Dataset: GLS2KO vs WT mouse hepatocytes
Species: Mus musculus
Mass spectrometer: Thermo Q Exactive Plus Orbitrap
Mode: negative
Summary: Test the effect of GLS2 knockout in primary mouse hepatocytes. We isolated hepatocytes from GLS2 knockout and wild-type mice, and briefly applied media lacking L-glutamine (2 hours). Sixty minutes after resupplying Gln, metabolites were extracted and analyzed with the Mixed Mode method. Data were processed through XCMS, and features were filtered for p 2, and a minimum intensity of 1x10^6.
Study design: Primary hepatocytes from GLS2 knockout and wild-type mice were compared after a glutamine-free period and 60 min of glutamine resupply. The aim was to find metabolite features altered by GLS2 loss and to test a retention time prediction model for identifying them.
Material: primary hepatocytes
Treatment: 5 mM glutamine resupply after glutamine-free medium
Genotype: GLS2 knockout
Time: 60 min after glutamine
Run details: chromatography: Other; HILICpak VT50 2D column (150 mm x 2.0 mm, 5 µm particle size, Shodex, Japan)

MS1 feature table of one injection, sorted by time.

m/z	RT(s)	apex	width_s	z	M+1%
102.0561	3066	1.9e5	8	1	3
242.9897	3066	1.3e5	48	-	-
384.9283	3066	1.2e5	38	-	-
586.8893	3069	1.7e5	30	1	11
91.0037	3069	3.9e5	22	-	-
228.9941	3069	2.6e5	70	-	-
248.8433	3069	2.4e5	47	-	-
103.0401	3069	1.5e5	50	-	-
106.0411	3069	1.3e5	28	-	-
126.8583	3069	1.3e5	24	-	-
170.9969	3069	7.8e4	27	-	-
126.8852	3069	7.0e4	10	-	-
126.2141	3070	9.9e4	12	-	-
99.0495	3073	8.4e4	3	-	-
98.8484	3073	6.9e4	7	-	-
68.9957	3073	6.0e4	8	-	-
328.5130	3073	5.5e4	3	-	-
381.4730	3073	5.0e4	3	-	-
65.0144	3075	1.3e5	11	-	-
127.6024	3075	1.1e5	14	-	-
126.2133	3075	1.0e5	5	-	-
126.8849	3076	1.1e5	4	-	-
126.9253	3076	1.2e5	6	-	-
126.8590	3076	5.7e4	5	-	-
128.0352	3078	2.3e5	5	-	-
126.8856	3078	1.1e5	3	-	-
126.9243	3080	7.8e4	4	-	-
80.9168	3080	5.8e4	19	-	-
126.2137	3082	1.1e5	10	-	-
132.9917	3082	7.9e4	65	-	-
128.0352	3083	2.4e5	11	-	-
101.0244	3083	1.2e5	25	-	-
127.0517	3084	2.9e5	7	-	-
126.8849	3084	1.7e5	8	-	-
72.9931	3084	1.0e5	27	-	-
126.9512	3084	7.1e4	3	-	-
250.8403	3084	6.1e4	59	-	-
126.9253	3086	1.5e5	7	-	-
126.8856	3087	1.4e5	6	-	-
78.9189	3087	5.5e4	16	-	-
126.8586	3088	9.0e4	5	-	-
126.9525	3088	5.8e4	7	-	-
68.9958	3088	5.4e4	13	-	-
116.0354	3090	1.2e5	8	-	-
126.8578	3092	7.7e4	6	-	-
126.7598	3094	1.9e5	3	-	-
65.0144	3095	1.2e5	4	-	-
68.0142	3095	7.8e4	68	-	-
128.0352	3096	2.3e5	57	1	8
126.9517	3096	8.7e4	13	-	-
126.2136	3097	1.1e5	17	-	-
126.7598	3098	1.5e5	7	-	-
126.2140	3098	8.7e4	10	-	-
126.9254	3099	8.7e4	5	-	-
344.9806	3099	5.2e4	26	-	-
126.8845	3099	5.1e4	19	-	-
126.7589	3100	3.3e5	3	-	-
127.0509	3101	3.8e5	6	-	-
126.9521	3102	8.1e4	3	-	-
126.8587	3102	7.5e4	10	-	-
126.8750	3102	4.9e4	6	-	-
91.0037	3103	3.5e5	281	-	-
78.9189	3103	7.1e4	20	-	-
126.9514	3105	8.8e4	8	-	-
98.8485	3106	9.4e4	4	-	-
99.0495	3106	6.4e4	10	-	-
360.7151	3107	2.2e5	82	-	-
362.7147	3108	2.2e5	81	-	-
65.0145	3108	1.4e5	9	-	-
126.9247	3108	9.6e4	7	-	-
116.0354	3110	1.2e5	414	1	6
126.8584	3110	9.3e4	10	-	-
80.9168	3110	8.0e4	23	-	-
72.9931	3111	1.2e5	29	-	-
126.8858	3111	1.0e5	6	-	-
127.0508	3112	3.5e5	3	-	-
127.6023	3112	1.0e5	7	-	-
126.2134	3112	9.6e4	9	-	-
126.8849	3114	1.3e5	10	-	-
98.8484	3114	8.5e4	10	-	-
80.9169	3115	9.5e4	13	-	-
318.7377	3115	9.4e4	107	-	-
99.0495	3115	7.5e4	8	-	-
126.9250	3115	1.3e5	6	-	-
127.0516	3116	1.8e5	8	-	-
126.8850	3116	1.5e5	6	-	-
126.9253	3117	1.3e5	6	-	-
65.0145	3117	1.3e5	7	-	-
126.8852	3118	1.8e5	3	-	-
126.2141	3118	9.0e4	3	-	-
126.9261	3118	8.3e4	4	-	-
126.8578	3118	6.9e4	5	-	-
316.7394	3119	2.2e5	158	-	-
158.9118	3123	5.9e4	135	-	-
72.9931	3125	1.2e5	9	-	-
175.0806	3125	6.5e4	85	-	-
126.7597	3126	3.0e5	7	-	-
96.9601	3126	1.6e5	24	-	-
99.0501	3126	5.9e4	7	-	-
126.8857	3126	5.6e4	8	-	-
100.9609	3126	5.2e4	33	-	-
114.9363	3128	2.7e5	73	-	-
126.2137	3128	1.0e5	8	-	-
218.9654	3128	6.6e4	88	-	-
126.8582	3129	8.8e4	20	-	-
126.9511	3129	5.6e4	9	-	-
68.9958	3129	4.9e4	6	-	-
72.9931	3130	1.5e5	5	-	-
126.0310	3130	1.3e5	121	-	-
68.0142	3130	1.2e5	11	-	-
116.9287	3130	9.3e4	63	-	-
337.7402	3130	7.7e4	38	1	5
120.0567	3130	7.1e4	62	-	-
126.8841	3130	6.4e4	9	-	-
253.8095	3130	5.6e4	71	-	-
328.9410	3130	5.2e4	131	-	-
100.9337	3131	5.2e4	11	-	-
65.0145	3134	2.1e5	20	-	-
98.8483	3134	1.1e5	5	-	-
72.9931	3135	1.8e5	7	-	-
119.0351	3135	1.6e5	66	-	-
99.0497	3135	1.5e5	4	-	-
98.8491	3135	5.6e4	7	-	-
381.4741	3135	5.3e4	5	-	-
227.8305	3137	1.3e5	63	-	-
126.2138	3137	9.8e4	9	-	-
126.9247	3137	8.8e4	11	-	-
224.8359	3137	5.6e4	49	-	-
127.0513	3138	2.6e5	4	-	-
134.8946	3138	1.7e5	37	-	-
126.5565	3138	6.0e4	6	-	-
126.9252	3139	1.1e5	6	-	-
126.8838	3139	6.5e4	7	-	-
126.7598	3139	2.1e5	4	-	-
126.8845	3140	9.6e4	9	-	-
75.0750	3140	5.6e4	10	-	-
160.9115	3141	5.6e4	133	-	-
126.2133	3143	9.6e4	4	-	-
72.9931	3144	1.7e5	6	-	-
65.0145	3145	1.9e5	6	-	-
126.9252	3145	1.5e5	8	-	-
68.0142	3145	1.1e5	26	-	-
259.0046	3145	1.1e5	32	-	-
126.8588	3145	6.9e4	8	-	-
127.6015	3145	6.7e4	13	-	-
109.0408	3145	5.0e4	189	-	-
240.9942	3146	9.1e4	32	-	-
126.8853	3147	1.5e5	4	-	-
126.9256	3148	1.5e5	3	-	-
126.9518	3148	8.3e4	10	-	-
74.9423	3148	5.6e4	11	-	-
127.0519	3149	2.3e5	4	-	-
126.8845	3149	1.6e5	4	-	-
340.9022	3149	8.6e4	149	-	-
162.8818	3149	7.3e4	85	-	-
126.7596	3150	2.3e5	4	-	-
190.8848	3150	2.1e5	182	-	-
108.0204	3151	1.5e5	87	-	-
128.0352	3154	1.8e5	9	-	-
126.9512	3154	6.5e4	4	-	-
111.0200	3156	7.1e4	116	-	-
136.8918	3156	6.4e4	34	-	-
99.0499	3157	9.5e4	6	-	-
98.8484	3158	1.1e5	6	-	-
75.0751	3158	7.1e4	5	-	-
98.8491	3158	5.1e4	8	-	-
128.0352	3159	1.5e5	5	-	-
99.0495	3159	1.2e5	4	-	-
74.9423	3159	6.6e4	12	-	-
127.6027	3160	7.4e4	5	-	-
126.7589	3161	3.8e5	3	-	-
76.0123	3161	9.2e4	3	-	-
101.0244	3162	2.1e5	27	-	-
126.2133	3162	9.0e4	3	-	-
127.0507	3163	2.4e5	6	-	-
126.9517	3165	8.1e4	12	-	-
126.8588	3165	7.1e4	4	-	-
127.0518	3165	3.3e5	4	-	-
96.9601	3165	1.5e5	10	-	-
127.6019	3165	1.2e5	7	-	-
126.8842	3165	6.8e4	10	-	-
98.8489	3165	5.8e4	7	-	-
100.9609	3165	5.4e4	20	-	-
126.5564	3167	5.3e4	11	-	-
127.2543	3168	5.0e4	11	-	-
126.2137	3169	1.2e5	24	-	-
126.9248	3170	1.2e5	10	-	-
65.0145	3171	1.9e5	12	-	-
126.9255	3171	1.4e5	4	-	-
126.8857	3171	7.9e4	6	-	-
126.8845	3172	1.3e5	7	-	-
126.9520	3173	8.1e4	10	-	-
126.9255	3175	1.1e5	8	-	-
126.8850	3176	1.2e5	3	-	-
126.8852	3177	1.8e5	3	-	-
345.9742	3177	1.7e5	417	-	-
413.9439	3177	1.2e5	150	-	-
415.9595	3177	9.1e4	119	-	-
126.9351	3177	4.9e4	6	-	-
112.9857	3178	3.7e5	29	-	-
